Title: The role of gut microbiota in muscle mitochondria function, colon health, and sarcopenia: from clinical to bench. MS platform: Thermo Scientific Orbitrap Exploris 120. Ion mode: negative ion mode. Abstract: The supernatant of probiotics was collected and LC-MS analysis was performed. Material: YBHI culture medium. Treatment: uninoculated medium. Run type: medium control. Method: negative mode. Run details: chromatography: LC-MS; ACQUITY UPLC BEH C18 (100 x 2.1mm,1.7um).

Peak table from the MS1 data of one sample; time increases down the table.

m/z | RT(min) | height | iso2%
411.2 | 3.83 | 9.9e5 | -
83.0 | 3.83 | 8.2e5 | -
75.9 | 3.83 | 8.2e5 | -
504.2 | 3.83 | 7.7e5 | -
382.2 | 3.83 | 5.7e5 | -
527.3 | 3.83 | 5.4e5 | -
156.0 | 3.83 | 5.3e5 | -
75.0 | 3.83 | 4.7e5 | -
765.2 | 3.83 | 4.2e5 | -
442.2 | 3.83 | 3.7e5 | -
571.2 | 3.83 | 2.8e5 | -
877.3 | 3.83 | 2.2e5 | -
546.2 | 3.83 | 1.7e5 | -
716.3 | 3.84 | 2.8e6 | -
302.1 | 3.84 | 2.4e6 | -
275.1 | 3.84 | 2.2e6 | -
263.1 | 3.84 | 2.2e6 | -
287.6 | 3.84 | 2.0e6 | -
505.2 | 3.84 | 1.9e6 | -
97.0 | 3.84 | 1.8e6 | -
727.3 | 3.84 | 1.7e6 | -
281.1 | 3.84 | 1.6e6 | -
216.1 | 3.84 | 1.5e6 | -
119.0 | 3.84 | 1.3e6 | -
345.2 | 3.84 | 1.2e6 | -
526.8 | 3.84 | 1.1e6 | -
276.1 | 3.84 | 9.3e5 | -
744.3 | 3.84 | 7.9e5 | -
549.2 | 3.84 | 7.1e5 | -
173.1 | 3.84 | 7.1e5 | -
497.2 | 3.84 | 6.7e5 | -
645.3 | 3.84 | 6.5e5 | -
823.4 | 3.84 | 6.3e5 | -
323.1 | 3.84 | 6.1e5 | -
420.2 | 3.84 | 5.4e5 | -
498.3 | 3.84 | 5.4e5 | -
411.7 | 3.84 | 5.0e5 | -
85.0 | 3.84 | 4.2e5 | -
125.0 | 3.84 | 3.5e5 | -
701.3 | 3.84 | 2.9e5 | -
172.1 | 3.84 | 2.8e5 | -
303.1 | 3.85 | 2.5e6 | -
569.2 | 3.85 | 1.7e6 | -
248.0 | 3.85 | 1.6e6 | -
376.1 | 3.85 | 1.5e6 | -
510.1 | 3.85 | 1.5e6 | -
515.2 | 3.85 | 1.4e6 | -
160.0 | 3.85 | 1.3e6 | -
856.4 | 3.85 | 9.1e5 | -
669.3 | 3.85 | 7.8e5 | -
634.8 | 3.85 | 7.2e5 | -
479.2 | 3.85 | 6.3e5 | -
856.9 | 3.85 | 5.9e5 | -
852.3 | 3.85 | 4.1e5 | -
234.0 | 3.85 | 3.4e5 | -
379.1 | 3.85 | 2.0e5 | -
915.4 | 3.85 | 1.9e5 | -
314.1 | 3.86 | 2.8e6 | -
315.1 | 3.86 | 2.7e6 | -
168.0 | 3.86 | 1.5e6 | -
362.1 | 3.86 | 1.3e6 | -
152.1 | 3.86 | 1.1e6 | -
501.2 | 3.86 | 8.9e5 | -
286.1 | 3.86 | 8.7e5 | -
321.1 | 3.86 | 8.4e5 | -
344.1 | 3.86 | 8.1e5 | -
219.1 | 3.86 | 7.5e5 | -
354.1 | 3.86 | 7.5e5 | -
605.2 | 3.86 | 7.1e5 | -
635.3 | 3.86 | 6.5e5 | -
508.2 | 3.86 | 6.2e5 | -
76.1 | 3.86 | 5.6e5 | -
478.2 | 3.86 | 5.5e5 | -
368.1 | 3.86 | 5.1e5 | -
678.3 | 3.86 | 4.8e5 | -
266.1 | 3.86 | 4.0e5 | -
349.1 | 3.86 | 3.4e5 | -
464.2 | 3.86 | 3.1e5 | -
700.3 | 3.86 | 2.7e5 | -
457.7 | 3.86 | 2.4e5 | -
388.2 | 3.86 | 2.1e5 | -
288.1 | 3.87 | 2.7e6 | -
415.1 | 3.87 | 2.1e6 | -
355.1 | 3.87 | 2.0e6 | -
199.1 | 3.87 | 1.8e6 | -
443.2 | 3.87 | 1.8e6 | -
418.1 | 3.87 | 1.5e6 | -
393.2 | 3.87 | 1.2e6 | -
429.2 | 3.87 | 1.0e6 | -
264.1 | 3.87 | 1.0e6 | -
313.6 | 3.87 | 9.3e5 | -
417.2 | 3.87 | 9.0e5 | -
350.0 | 3.87 | 8.5e5 | -
502.2 | 3.87 | 8.2e5 | -
507.2 | 3.87 | 4.9e5 | -
347.1 | 3.87 | 4.9e5 | -
183.0 | 3.87 | 4.8e5 | -
225.1 | 3.87 | 4.4e5 | -
714.3 | 3.87 | 3.3e5 | -
412.2 | 3.87 | 2.4e5 | -
